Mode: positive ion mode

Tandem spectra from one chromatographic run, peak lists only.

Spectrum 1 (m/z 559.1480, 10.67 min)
559.145: 100
559.210: 1

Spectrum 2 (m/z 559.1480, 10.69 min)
225.050: 1
269.002: 1
559.144: 100

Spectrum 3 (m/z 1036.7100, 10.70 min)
86.100: 50
199.187: 69
227.183: 93
229.125: 35
338.241: 89
342.212: 100
356.253: 81
451.328: 39
455.299: 76
469.339: 70

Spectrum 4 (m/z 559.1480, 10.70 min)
559.146: 100
559.209: 1

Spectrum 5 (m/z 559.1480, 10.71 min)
121.100: 1
171.007: 1
183.021: 1
267.012: 1
269.005: 1
320.000: 1
359.163: 1
428.104: 1
559.143: 100

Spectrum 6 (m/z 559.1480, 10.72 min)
121.104: 1
133.101: 1
164.155: 1
236.274: 1
256.083: 1
357.163: 2
428.096: 2
486.237: 1
501.249: 1
559.145: 100

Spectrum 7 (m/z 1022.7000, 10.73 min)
86.100: 47
199.187: 59
201.129: 44
227.183: 83
328.196: 56
338.241: 100
356.253: 87
441.283: 64
451.329: 45
469.338: 66

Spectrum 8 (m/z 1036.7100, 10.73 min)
86.100: 43
199.187: 54
201.130: 46
227.183: 75
338.242: 66
342.212: 100
356.251: 54
451.327: 45
455.297: 65
469.339: 55

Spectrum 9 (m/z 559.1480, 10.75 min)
121.987: 3
170.125: 3
183.118: 4
200.043: 3
267.019: 4
297.146: 3
362.186: 3
428.092: 5
476.332: 3
559.148: 100

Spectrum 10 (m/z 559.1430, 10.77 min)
86.099: 5
91.050: 6
121.018: 6
159.125: 8
179.124: 5
186.117: 6
195.032: 6
249.075: 5
418.100: 8
559.151: 100

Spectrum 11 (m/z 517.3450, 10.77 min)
84.047: 30
86.101: 97
199.187: 48
201.131: 43
227.182: 43
342.208: 30
403.281: 27
441.323: 45
485.316: 44
517.343: 100

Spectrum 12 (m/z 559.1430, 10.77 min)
119.081: 10
127.967: 7
145.104: 8
171.087: 8
195.028: 8
228.156: 18
373.697: 9
442.148: 9
518.374: 20
559.146: 100

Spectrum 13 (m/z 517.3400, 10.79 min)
84.048: 20
86.100: 68
87.101: 12
102.059: 14
199.185: 31
201.129: 17
281.053: 27
441.323: 41
485.313: 30
517.340: 100

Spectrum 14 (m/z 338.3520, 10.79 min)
69.074: 56
79.059: 58
81.074: 98
83.089: 88
93.074: 94
95.090: 100
97.069: 47
97.105: 81
107.091: 62
121.106: 82

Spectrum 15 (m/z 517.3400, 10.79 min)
84.049: 23
86.100: 100
199.186: 39
201.130: 30
342.221: 12
403.279: 12
441.329: 33
473.361: 19
485.315: 18
517.340: 87

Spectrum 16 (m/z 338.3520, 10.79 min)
67.057: 35
79.060: 42
81.074: 46
83.089: 47
93.074: 100
95.088: 40
97.106: 48
107.090: 32
111.085: 44
121.102: 51

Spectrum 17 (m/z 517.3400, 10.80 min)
84.048: 22
86.101: 100
102.060: 14
199.187: 20
201.127: 17
227.184: 14
441.325: 12
473.350: 19
485.312: 12
517.344: 48

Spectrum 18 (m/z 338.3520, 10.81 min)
81.073: 67
83.090: 88
91.058: 37
93.073: 100
95.089: 89
97.106: 97
107.089: 50
111.086: 40
121.107: 35
135.121: 35

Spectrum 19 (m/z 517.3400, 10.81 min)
84.047: 23
86.100: 100
102.058: 12
130.054: 14
199.185: 36
201.129: 27
229.126: 12
473.348: 11
485.312: 20
517.341: 71

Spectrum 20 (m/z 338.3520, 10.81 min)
79.059: 41
81.074: 89
83.090: 75
93.074: 100
95.091: 78
97.067: 36
97.105: 41
100.081: 34
107.086: 36
121.105: 73

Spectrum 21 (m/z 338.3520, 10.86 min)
69.072: 68
79.057: 45
81.075: 43
83.089: 91
93.074: 100
95.091: 86
97.105: 72
107.090: 52
121.105: 50
135.120: 36

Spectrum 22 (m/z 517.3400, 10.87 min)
84.048: 28
86.100: 100
102.059: 15
154.164: 10
183.120: 7
199.186: 33
201.129: 30
227.183: 14
229.125: 9
342.211: 6

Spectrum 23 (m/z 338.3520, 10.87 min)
69.073: 43
81.074: 58
83.089: 89
93.074: 71
95.089: 86
97.070: 43
97.104: 100
107.090: 57
121.105: 44
135.122: 35

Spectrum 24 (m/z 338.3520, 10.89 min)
69.073: 58
81.073: 58
83.090: 89
93.074: 100
95.090: 90
97.105: 61
107.090: 61
109.106: 38
121.105: 36
135.122: 35

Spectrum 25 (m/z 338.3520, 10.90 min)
69.075: 60
81.075: 55
83.090: 98
86.067: 39
91.059: 36
93.074: 100
95.089: 61
97.106: 85
107.090: 70
121.105: 43

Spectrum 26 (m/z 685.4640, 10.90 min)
86.100: 69
183.118: 11
185.171: 16
199.187: 100
200.191: 9
201.130: 57
215.111: 16
227.183: 48
229.126: 14
328.194: 20

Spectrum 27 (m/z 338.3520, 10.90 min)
69.074: 94
77.042: 55
81.075: 74
83.090: 74
93.074: 100
95.091: 77
97.070: 85
97.105: 99
107.090: 54
121.106: 69

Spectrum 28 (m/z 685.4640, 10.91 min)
86.100: 73
183.118: 12
185.173: 12
199.186: 100
201.130: 59
215.111: 14
227.183: 47
229.123: 9
328.198: 17
342.211: 11

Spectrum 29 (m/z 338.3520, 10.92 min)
69.074: 37
79.057: 46
81.074: 58
83.089: 79
93.073: 67
95.090: 100
97.069: 54
97.105: 59
107.091: 53
121.105: 69

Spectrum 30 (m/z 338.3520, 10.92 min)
69.073: 79
81.073: 78
83.090: 100
86.065: 42
93.074: 86
95.090: 95
97.069: 45
97.107: 60
107.089: 39
135.121: 56

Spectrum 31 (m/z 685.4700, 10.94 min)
86.100: 65
183.119: 14
185.171: 14
199.187: 100
200.189: 11
201.130: 35
215.110: 15
227.181: 55
229.128: 18
328.194: 15

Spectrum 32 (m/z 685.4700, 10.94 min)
86.101: 65
154.167: 11
183.119: 13
185.170: 14
199.187: 100
201.130: 61
215.109: 12
227.182: 53
229.127: 22
328.195: 23

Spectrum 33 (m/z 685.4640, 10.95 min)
86.100: 84
183.117: 19
185.170: 19
199.188: 100
200.189: 14
201.131: 52
215.113: 12
227.183: 50
229.126: 13
328.196: 16

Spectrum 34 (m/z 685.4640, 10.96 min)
86.101: 60
185.170: 14
199.187: 100
201.130: 43
215.109: 7
227.181: 49
229.125: 24
267.251: 9
328.197: 19
342.207: 10

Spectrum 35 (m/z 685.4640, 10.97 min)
86.101: 65
185.169: 21
199.188: 100
200.187: 13
201.129: 52
215.108: 14
227.182: 53
229.125: 20
328.197: 18
342.210: 10

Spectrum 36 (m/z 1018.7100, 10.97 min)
86.100: 97
296.205: 50
334.248: 60
352.261: 87
370.269: 41
395.278: 67
419.338: 73
447.333: 100
465.341: 38
560.415: 38

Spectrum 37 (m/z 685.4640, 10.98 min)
86.101: 84
183.121: 10
185.171: 13
199.187: 100
201.130: 46
215.111: 9
227.183: 49
229.126: 12
267.248: 10
328.197: 15

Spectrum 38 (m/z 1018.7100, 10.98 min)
86.100: 74
227.181: 52
334.245: 53
352.258: 100
395.276: 81
419.337: 64
447.336: 98
465.349: 55
560.421: 43
667.456: 38

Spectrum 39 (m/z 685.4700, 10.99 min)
86.100: 75
154.165: 7
185.171: 14
199.189: 100
200.194: 10
201.130: 59
215.112: 10
227.184: 49
229.126: 13
328.196: 25

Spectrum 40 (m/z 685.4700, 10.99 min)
86.100: 62
185.173: 11
199.186: 100
200.191: 14
201.130: 50
215.109: 10
227.183: 56
229.128: 19
328.195: 23
342.214: 13

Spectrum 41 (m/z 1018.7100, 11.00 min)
86.100: 77
183.120: 33
227.182: 44
334.243: 65
352.260: 100
395.276: 72
419.334: 52
447.334: 60
465.345: 58
532.423: 45

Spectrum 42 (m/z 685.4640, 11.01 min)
86.100: 70
154.166: 8
185.172: 12
199.186: 100
201.131: 49
215.112: 12
227.182: 59
229.125: 16
267.245: 10
328.195: 24

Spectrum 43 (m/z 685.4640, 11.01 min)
86.101: 95
185.171: 17
199.187: 100
200.192: 12
201.130: 58
215.107: 13
227.181: 54
229.123: 22
267.253: 12
328.195: 26

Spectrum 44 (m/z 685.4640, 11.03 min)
86.100: 59
154.164: 10
185.170: 13
199.187: 100
201.129: 44
213.167: 10
227.182: 67
228.179: 11
229.126: 16
328.196: 19

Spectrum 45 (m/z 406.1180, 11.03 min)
141.984: 41
165.984: 13
183.993: 14
224.969: 13
248.967: 12
266.981: 24
306.999: 10
320.007: 13
364.104: 20
406.119: 100

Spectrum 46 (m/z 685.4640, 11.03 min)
86.101: 72
183.120: 12
185.171: 16
199.187: 100
200.192: 11
201.130: 50
227.184: 51
229.126: 14
245.193: 12
328.196: 25

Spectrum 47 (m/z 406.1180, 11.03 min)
141.983: 40
165.985: 15
183.993: 15
224.969: 16
266.979: 31
306.999: 18
320.009: 17
364.106: 27
388.108: 12
406.118: 100

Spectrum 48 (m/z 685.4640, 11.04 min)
86.101: 68
183.122: 15
199.187: 100
200.187: 16
201.129: 65
227.184: 47
229.125: 17
267.248: 15
328.196: 20
342.212: 14

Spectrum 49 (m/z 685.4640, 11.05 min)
86.101: 54
183.121: 10
185.172: 12
199.187: 100
200.191: 9
201.130: 47
227.182: 52
229.124: 17
328.199: 26
342.212: 10

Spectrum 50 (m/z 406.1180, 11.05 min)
141.983: 36
165.983: 14
183.995: 15
224.969: 15
248.968: 10
266.982: 20
307.000: 19
320.006: 15
364.108: 24
406.118: 100

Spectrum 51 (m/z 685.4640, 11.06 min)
86.101: 86
185.170: 12
199.188: 100
200.188: 17
201.129: 64
227.181: 60
229.125: 22
245.196: 14
328.196: 24
342.213: 17

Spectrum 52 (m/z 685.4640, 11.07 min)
86.101: 70
154.166: 14
183.119: 13
185.171: 22
199.186: 100
201.129: 90
213.161: 12
227.184: 42
229.126: 19
328.197: 34

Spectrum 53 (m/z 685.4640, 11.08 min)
86.100: 70
185.170: 11
199.187: 100
201.129: 51
213.167: 13
215.112: 11
227.182: 56
229.127: 29
245.194: 13
328.198: 28

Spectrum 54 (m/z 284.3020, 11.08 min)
71.091: 16
88.081: 100
89.080: 12
100.081: 15
102.087: 14
102.096: 23
106.091: 25
136.996: 17
249.010: 12
284.304: 62

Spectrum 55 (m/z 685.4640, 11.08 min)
86.100: 57
183.119: 15
185.171: 20
199.187: 100
201.129: 52
227.183: 55
229.127: 19
245.192: 8
267.249: 11
328.198: 21

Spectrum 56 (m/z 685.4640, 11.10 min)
86.100: 79
154.157: 15
185.167: 12
199.187: 100
200.191: 11
201.127: 56
227.180: 50
229.122: 12
328.196: 22
342.212: 14

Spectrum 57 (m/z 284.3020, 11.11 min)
74.067: 66
88.080: 100
91.055: 25
102.097: 26
106.091: 12
128.107: 8
145.100: 12
217.124: 7
250.996: 7
284.302: 24

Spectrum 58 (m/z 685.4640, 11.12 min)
86.100: 61
154.165: 11
183.119: 15
185.172: 33
199.185: 100
201.130: 57
227.184: 42
228.187: 16
328.195: 19
342.204: 11

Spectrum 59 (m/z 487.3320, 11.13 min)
91.059: 9
161.108: 8
161.142: 8
216.150: 13
219.181: 14
228.237: 15
256.215: 8
443.338: 74
444.348: 19
487.327: 100

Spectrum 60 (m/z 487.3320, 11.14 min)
115.058: 8
119.089: 8
125.059: 9
222.949: 8
259.166: 11
321.060: 8
425.339: 18
443.339: 63
456.037: 12
487.333: 100

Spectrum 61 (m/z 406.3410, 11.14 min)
141.987: 91
142.076: 65
183.994: 99
235.006: 39
236.010: 67
248.961: 31
265.965: 31
266.983: 57
320.000: 68
364.099: 100

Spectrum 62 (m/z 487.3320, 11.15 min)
145.103: 14
152.149: 12
162.139: 35
217.178: 10
308.060: 8
367.129: 9
374.081: 13
443.342: 52
469.322: 13
487.335: 100

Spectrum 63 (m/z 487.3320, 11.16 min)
119.029: 9
145.103: 12
182.204: 11
195.999: 12
215.138: 11
307.104: 9
384.962: 12
443.104: 9
443.348: 38
487.325: 100

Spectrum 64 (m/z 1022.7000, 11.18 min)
86.100: 60
199.187: 71
201.130: 49
227.182: 100
328.196: 73
338.241: 88
342.211: 42
356.252: 96
441.282: 74
469.339: 77

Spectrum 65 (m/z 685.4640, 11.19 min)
86.100: 79
183.120: 12
185.171: 16
199.186: 100
201.128: 62
227.183: 91
228.186: 18
229.106: 12
328.197: 34
342.208: 15

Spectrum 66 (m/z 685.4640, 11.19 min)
86.101: 85
183.120: 26
199.185: 100
200.186: 17
201.128: 100
215.110: 35
227.181: 95
267.253: 18
328.194: 31
328.216: 15

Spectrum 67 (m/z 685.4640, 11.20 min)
86.100: 58
185.171: 18
199.186: 100
201.128: 36
215.107: 10
227.185: 55
229.128: 16
295.247: 11
296.202: 12
328.196: 29

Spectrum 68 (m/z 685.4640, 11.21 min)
86.100: 92
185.173: 16
199.187: 100
200.190: 19
201.131: 88
215.107: 13
227.183: 63
229.119: 16
267.248: 21
328.182: 13

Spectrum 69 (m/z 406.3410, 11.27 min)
103.064: 31
120.082: 85
121.092: 22
141.986: 29
147.072: 100
149.052: 42
165.979: 15
248.970: 18
264.997: 16
320.011: 15

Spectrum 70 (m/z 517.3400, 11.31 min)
84.048: 36
86.100: 100
102.059: 17
199.186: 37
201.130: 39
227.182: 16
403.273: 38
441.326: 30
485.311: 27
517.341: 56

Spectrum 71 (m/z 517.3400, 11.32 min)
84.048: 31
86.100: 100
102.059: 20
199.185: 28
201.128: 37
403.273: 44
441.323: 26
473.355: 10
485.315: 17
517.342: 54

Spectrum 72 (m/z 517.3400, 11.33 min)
84.048: 25
86.100: 79
102.060: 13
199.187: 32
201.130: 28
403.270: 38
441.319: 16
473.344: 12
485.314: 21
517.339: 100

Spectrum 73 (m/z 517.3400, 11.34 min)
199.188: 17
201.129: 18
227.183: 8
403.270: 29
404.272: 10
441.322: 17
455.339: 11
473.347: 11
485.312: 21
517.341: 100

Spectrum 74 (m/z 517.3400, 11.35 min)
84.049: 15
86.101: 45
199.186: 19
201.129: 13
403.271: 34
441.319: 9
455.342: 9
473.352: 11
485.318: 16
517.343: 100

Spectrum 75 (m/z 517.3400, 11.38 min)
84.049: 11
86.100: 41
199.187: 12
201.130: 17
403.272: 33
441.324: 15
455.340: 11
473.349: 9
485.316: 11
517.343: 100

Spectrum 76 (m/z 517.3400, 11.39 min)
84.048: 17
86.100: 44
102.059: 10
199.187: 13
201.129: 15
403.271: 30
473.351: 10
485.314: 11
499.327: 11
517.342: 100

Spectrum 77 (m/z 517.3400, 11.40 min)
84.049: 12
86.100: 47
154.164: 10
199.186: 16
201.131: 19
403.271: 28
404.276: 8
455.341: 9
485.315: 14
517.341: 100

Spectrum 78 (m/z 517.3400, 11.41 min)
84.048: 25
86.101: 76
102.059: 22
183.116: 13
185.167: 12
199.186: 18
201.131: 22
229.126: 12
403.273: 30
517.343: 100

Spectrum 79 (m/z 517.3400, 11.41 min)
84.048: 19
86.101: 76
130.054: 11
199.188: 17
201.129: 33
403.274: 26
455.333: 14
473.352: 10
485.319: 13
517.346: 100

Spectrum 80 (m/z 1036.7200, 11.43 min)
86.100: 45
199.187: 50
201.130: 39
227.182: 83
328.196: 56
352.257: 100
370.268: 95
441.281: 69
483.355: 65
685.465: 40

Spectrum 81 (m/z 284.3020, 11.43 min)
72.048: 9
81.073: 1
85.105: 1
100.080: 5
102.095: 7
114.095: 1
116.111: 16
130.127: 5
144.143: 2
284.303: 100

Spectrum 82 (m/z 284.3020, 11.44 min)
72.048: 10
87.072: 1
95.090: 2
100.079: 7
102.095: 12
114.097: 1
116.111: 18
130.127: 6
144.143: 1
284.303: 100

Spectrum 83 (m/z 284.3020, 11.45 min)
71.090: 1
72.048: 12
81.073: 1
85.106: 1
100.080: 8
102.096: 10
116.112: 17
130.127: 6
144.144: 2
284.303: 100

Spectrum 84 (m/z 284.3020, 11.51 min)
72.048: 10
85.105: 1
95.088: 1
100.081: 5
102.096: 10
114.096: 1
116.112: 17
130.127: 8
144.143: 1
284.303: 100

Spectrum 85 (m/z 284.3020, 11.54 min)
67.059: 2
70.071: 1
72.048: 8
100.080: 5
101.082: 1
102.096: 8
114.101: 1
116.112: 16
130.126: 4
284.303: 100

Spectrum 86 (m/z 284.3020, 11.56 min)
72.050: 14
88.080: 8
100.080: 7
102.096: 8
106.095: 6
116.112: 21
117.110: 3
130.128: 9
133.107: 3
284.303: 100

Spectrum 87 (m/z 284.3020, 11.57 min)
70.068: 3
72.049: 7
88.080: 9
100.080: 4
102.095: 16
106.087: 7
116.111: 12
130.138: 3
202.097: 3
284.304: 100

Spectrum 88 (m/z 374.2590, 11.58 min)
91.058: 55
105.075: 7
119.090: 39
133.106: 11
135.085: 12
137.101: 36
149.137: 9
161.102: 10
177.133: 100
178.137: 11

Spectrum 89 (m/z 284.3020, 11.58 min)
70.069: 7
72.049: 17
88.077: 10
100.081: 6
102.097: 11
106.089: 8
116.112: 17
138.959: 6
156.136: 6
284.302: 100

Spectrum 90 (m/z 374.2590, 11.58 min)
91.058: 50
105.073: 7
119.090: 39
133.106: 9
135.084: 11
137.101: 32
149.137: 10
161.101: 11
177.133: 100
178.137: 12

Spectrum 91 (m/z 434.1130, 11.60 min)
141.983: 10
224.967: 7
266.981: 12
292.983: 11
350.090: 14
374.094: 9
376.072: 16
392.101: 100
393.103: 17
394.100: 12

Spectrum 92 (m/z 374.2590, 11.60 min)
91.058: 51
105.074: 9
119.090: 38
133.107: 13
135.085: 13
137.101: 38
149.138: 13
161.102: 10
177.133: 100
178.136: 9

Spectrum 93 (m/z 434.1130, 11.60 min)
141.982: 11
266.977: 11
292.985: 11
306.999: 7
350.091: 14
374.092: 14
376.070: 13
392.103: 100
393.107: 18
394.098: 13

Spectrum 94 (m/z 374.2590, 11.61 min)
86.101: 9
91.059: 52
119.090: 36
133.105: 14
135.085: 7
137.101: 36
149.138: 10
161.101: 8
177.133: 100
178.137: 8

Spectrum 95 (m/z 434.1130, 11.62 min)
141.982: 11
224.968: 7
266.979: 14
292.983: 9
350.091: 16
374.092: 11
376.075: 13
392.102: 100
393.105: 16
394.100: 12

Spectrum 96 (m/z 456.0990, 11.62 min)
116.062: 8
145.105: 10
147.129: 7
192.998: 8
195.918: 19
289.107: 9
326.042: 7
359.106: 15
372.322: 15
456.097: 100

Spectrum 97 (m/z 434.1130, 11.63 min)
141.983: 12
224.967: 5
266.980: 8
292.982: 9
350.091: 15
374.091: 12
376.071: 13
392.102: 100
393.104: 16
394.098: 11

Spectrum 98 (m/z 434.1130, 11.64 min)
141.983: 9
266.979: 12
292.985: 8
306.996: 6
350.091: 15
374.090: 14
376.073: 17
392.102: 100
393.105: 20
394.101: 13

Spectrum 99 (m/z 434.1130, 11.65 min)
141.984: 12
266.980: 12
292.983: 12
306.998: 8
350.089: 15
374.091: 12
376.074: 17
392.102: 100
393.105: 22
394.100: 11

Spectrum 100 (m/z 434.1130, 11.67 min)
141.982: 11
224.964: 8
266.978: 9
292.983: 8
350.090: 13
374.090: 9
376.074: 15
392.103: 100
393.107: 15
394.098: 11
